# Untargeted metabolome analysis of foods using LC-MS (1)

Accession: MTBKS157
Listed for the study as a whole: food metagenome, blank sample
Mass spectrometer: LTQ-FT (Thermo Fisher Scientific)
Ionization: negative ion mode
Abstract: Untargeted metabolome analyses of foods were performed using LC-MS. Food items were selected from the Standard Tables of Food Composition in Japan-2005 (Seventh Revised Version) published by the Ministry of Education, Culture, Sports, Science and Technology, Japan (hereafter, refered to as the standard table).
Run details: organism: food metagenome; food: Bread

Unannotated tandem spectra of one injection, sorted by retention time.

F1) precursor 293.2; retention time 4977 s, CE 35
No.	mass/charge	Int.
1	171.1	32
2	185.1	6
3	197.2	2
4	231.3	2
5	249.3	2
6	275.2	100

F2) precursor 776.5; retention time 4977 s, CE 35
No.	mass/charge	Int.
1	688.6	3
2	689.6	1
3	716.4	100

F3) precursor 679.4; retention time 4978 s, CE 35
No.	mass/charge	Int.
1	235.2	6
2	281.2	3
3	287.1	3
4	305.2	7
5	397.1	100
6	415.3	41

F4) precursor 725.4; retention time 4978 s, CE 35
No.	mass/charge	Int.
1	279.2	7
2	281.3	2
3	283.3	2
4	397.2	3
5	398.1	1
6	464.6	1
7	679.2	100
8	680.3	15

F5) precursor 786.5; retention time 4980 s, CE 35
No.	mass/charge	Int.
1	279.3	2
2	281.3	2
3	282.7	1
4	283.3	5
5	284.3	1
6	415.3	4
7	416.4	1
8	417.3	5
9	419.2	16
10	420.4	4
11	435.3	1
12	437.3	4
13	456.3	1
14	478.5	4
15	699.5	100
16	700.5	36

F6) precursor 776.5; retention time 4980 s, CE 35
No.	mass/charge	Int.
1	227.3	1
2	281.4	2
3	687.8	1
4	688.6	2
5	689.5	2
6	716.4	100
7	717.5	1

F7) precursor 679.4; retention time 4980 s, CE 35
No.	mass/charge	Int.
1	235.2	6
2	281.4	4
3	287.0	5
4	305.1	5
5	323.2	1
6	397.1	100
7	415.2	35

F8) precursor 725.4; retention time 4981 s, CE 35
No.	mass/charge	Int.
1	279.3	5
2	281.2	2
3	283.4	2
4	397.3	4
5	415.3	1
6	679.2	100
7	680.4	11

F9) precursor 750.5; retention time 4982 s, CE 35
No.	mass/charge	Int.
1	227.2	1
2	255.3	2
3	689.8	58
4	690.6	100

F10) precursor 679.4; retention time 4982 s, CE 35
No.	mass/charge	Int.
1	235.1	6
2	253.2	1
3	281.3	3
4	287.2	3
5	305.2	5
6	323.2	1
7	397.2	100
8	415.3	34

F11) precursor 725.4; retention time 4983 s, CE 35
No.	mass/charge	Int.
1	279.3	3
2	281.4	2
3	283.3	3
4	397.2	4
5	679.2	100
6	680.3	9

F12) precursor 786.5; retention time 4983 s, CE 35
No.	mass/charge	Int.
1	279.3	2
2	281.4	2
3	283.3	6
4	284.4	2
5	415.3	4
6	416.5	2
7	417.3	4
8	418.4	1
9	419.3	15
10	420.3	3
11	437.4	4
12	456.2	1
13	478.4	4
14	699.5	100
15	700.4	46

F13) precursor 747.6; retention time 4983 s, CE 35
No.	mass/charge	Int.
1	283.0	1
2	662.6	2
3	687.1	2
4	689.7	100

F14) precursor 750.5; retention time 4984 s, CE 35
No.	mass/charge	Int.
1	255.4	2
2	689.7	53
3	690.5	100

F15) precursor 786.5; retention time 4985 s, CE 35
No.	mass/charge	Int.
1	279.3	2
2	281.4	2
3	283.3	6
4	415.3	3
5	417.4	6
6	418.4	1
7	419.3	13
8	420.3	4
9	437.4	4
10	456.2	2
11	478.4	3
12	699.5	100
13	700.4	37

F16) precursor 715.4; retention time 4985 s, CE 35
No.	mass/charge	Int.
1	235.1	3
2	255.2	3
3	279.2	2
4	281.4	3
5	287.2	3
6	305.2	4
7	397.2	100
8	415.2	22
9	572.3	2
10	658.5	1
11	679.1	49

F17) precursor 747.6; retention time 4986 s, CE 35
No.	mass/charge	Int.
1	373.3	2
2	392.0	1
3	659.8	1
4	689.5	100
5	690.2	2

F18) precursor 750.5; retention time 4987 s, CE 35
No.	mass/charge	Int.
1	255.3	2
2	689.8	45
3	690.5	100

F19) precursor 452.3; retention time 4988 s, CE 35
No.	mass/charge	Int.
1	214.1	2
2	255.2	100

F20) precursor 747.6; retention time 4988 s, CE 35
No.	mass/charge	Int.
1	662.6	7
2	687.8	3
3	688.7	10
4	689.6	100
5	690.6	3

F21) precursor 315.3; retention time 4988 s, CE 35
No.	mass/charge	Int.
1	127.0	1
2	141.1	1
3	155.1	3
4	169.2	1
5	171.1	8
6	201.1	1
7	239.4	1
8	249.3	1
9	253.2	2
10	269.3	1
11	277.3	1
12	279.2	10
13	293.4	3
14	295.3	10
15	297.3	100
16	298.3	2

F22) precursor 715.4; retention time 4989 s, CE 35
No.	mass/charge	Int.
1	219.1	1
2	235.2	2
3	255.2	3
4	279.3	2
5	280.4	1
6	281.4	2
7	287.3	3
8	305.1	3
9	397.2	100
10	415.2	26
11	421.2	1
12	450.3	1
13	669.7	1
14	677.6	2
15	678.6	8
16	679.4	50
17	692.6	3

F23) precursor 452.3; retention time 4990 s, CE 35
No.	mass/charge	Int.
1	214.1	2
2	255.2	100

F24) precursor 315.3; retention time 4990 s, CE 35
No.	mass/charge	Int.
1	127.1	1
2	141.1	2
3	155.1	2
4	171.0	9
5	201.1	1
6	251.3	1
7	267.3	1
8	269.4	2
9	277.3	1
10	279.2	10
11	293.3	2
12	295.3	10
13	297.3	100
14	298.4	1

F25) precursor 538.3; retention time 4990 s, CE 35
No.	mass/charge	Int.
1	478.3	100
2	479.3	76
3	503.0	2

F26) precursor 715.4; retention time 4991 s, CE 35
No.	mass/charge	Int.
1	221.2	1
2	235.0	6
3	255.4	2
4	279.3	2
5	280.3	1
6	281.3	5
7	287.1	5
8	305.3	4
9	397.3	100
10	412.0	1
11	415.2	32
12	421.4	2
13	442.5	1
14	452.4	1
15	493.1	1
16	593.6	2
17	627.4	1
18	663.0	2
19	668.1	1
20	669.9	2
21	676.2	1
22	679.2	51
23	697.5	4

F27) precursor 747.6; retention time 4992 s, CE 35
No.	mass/charge	Int.
1	687.7	100

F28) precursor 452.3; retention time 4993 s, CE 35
No.	mass/charge	Int.
1	214.2	2
2	255.3	100

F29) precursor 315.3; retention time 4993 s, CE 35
No.	mass/charge	Int.
1	127.1	1
2	141.1	2
3	155.1	2
4	169.1	1
5	171.1	8
6	201.2	2
7	239.4	1
8	253.3	2
9	269.3	2
10	277.2	2
11	279.3	12
12	293.4	3
13	295.3	9
14	297.3	100

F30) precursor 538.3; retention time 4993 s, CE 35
No.	mass/charge	Int.
1	478.4	100
2	479.4	37
3	502.9	1

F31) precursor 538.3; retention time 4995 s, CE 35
No.	mass/charge	Int.
1	478.2	100

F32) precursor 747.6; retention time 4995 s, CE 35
No.	mass/charge	Int.
1	687.6	100

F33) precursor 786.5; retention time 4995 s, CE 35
No.	mass/charge	Int.
1	279.3	3
2	281.3	2
3	283.4	6
4	415.4	3
5	417.2	5
6	419.3	13
7	437.3	4
8	456.3	1
9	478.4	4
10	699.4	100

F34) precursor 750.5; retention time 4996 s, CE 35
No.	mass/charge	Int.
1	690.6	29
2	691.5	100

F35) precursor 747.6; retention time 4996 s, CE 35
No.	mass/charge	Int.
1	661.4	3
2	687.7	19
3	688.6	100

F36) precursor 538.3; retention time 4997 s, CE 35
No.	mass/charge	Int.
1	478.3	100

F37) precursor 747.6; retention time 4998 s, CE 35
No.	mass/charge	Int.
1	687.6	100

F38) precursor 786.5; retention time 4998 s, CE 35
No.	mass/charge	Int.
1	279.3	2
2	281.4	2
3	283.4	6
4	415.3	3
5	417.3	4
6	419.2	14
7	435.3	1
8	437.4	4
9	456.3	2
10	478.4	2
11	699.4	100

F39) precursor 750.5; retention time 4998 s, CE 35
No.	mass/charge	Int.
1	690.6	22
2	691.5	100
3	692.4	2

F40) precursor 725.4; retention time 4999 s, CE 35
No.	mass/charge	Int.
1	397.1	4
2	679.3	100
3	689.3	1

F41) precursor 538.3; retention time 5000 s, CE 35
No.	mass/charge	Int.
1	478.3	100

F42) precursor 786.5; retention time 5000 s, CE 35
No.	mass/charge	Int.
1	279.3	2
2	281.3	2
3	283.3	7
4	415.4	4
5	417.2	5
6	419.4	13
7	437.3	3
8	456.3	1
9	699.4	100

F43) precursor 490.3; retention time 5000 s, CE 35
No.	mass/charge	Int.
1	210.1	2
2	228.1	2
3	279.3	100
4	454.2	8

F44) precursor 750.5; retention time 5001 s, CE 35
No.	mass/charge	Int.
1	227.2	1
2	690.5	39
3	691.5	100

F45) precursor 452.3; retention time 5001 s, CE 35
No.	mass/charge	Int.
1	214.1	2
2	255.3	100
3	256.3	17

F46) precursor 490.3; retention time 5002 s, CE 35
No.	mass/charge	Int.
1	210.1	2
2	228.1	2
3	279.3	100
4	454.1	6

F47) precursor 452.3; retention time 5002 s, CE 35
No.	mass/charge	Int.
1	214.2	1
2	255.3	100
3	256.3	10

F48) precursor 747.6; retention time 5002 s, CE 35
No.	mass/charge	Int.
1	661.6	5
2	688.6	100

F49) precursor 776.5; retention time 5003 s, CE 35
No.	mass/charge	Int.
1	688.5	2
2	689.3	2
3	716.5	100

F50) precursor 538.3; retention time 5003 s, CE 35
No.	mass/charge	Int.
1	478.3	100
2	479.3	35

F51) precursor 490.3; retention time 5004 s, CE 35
No.	mass/charge	Int.
1	210.1	2
2	228.1	2
3	279.3	100
4	454.2	4
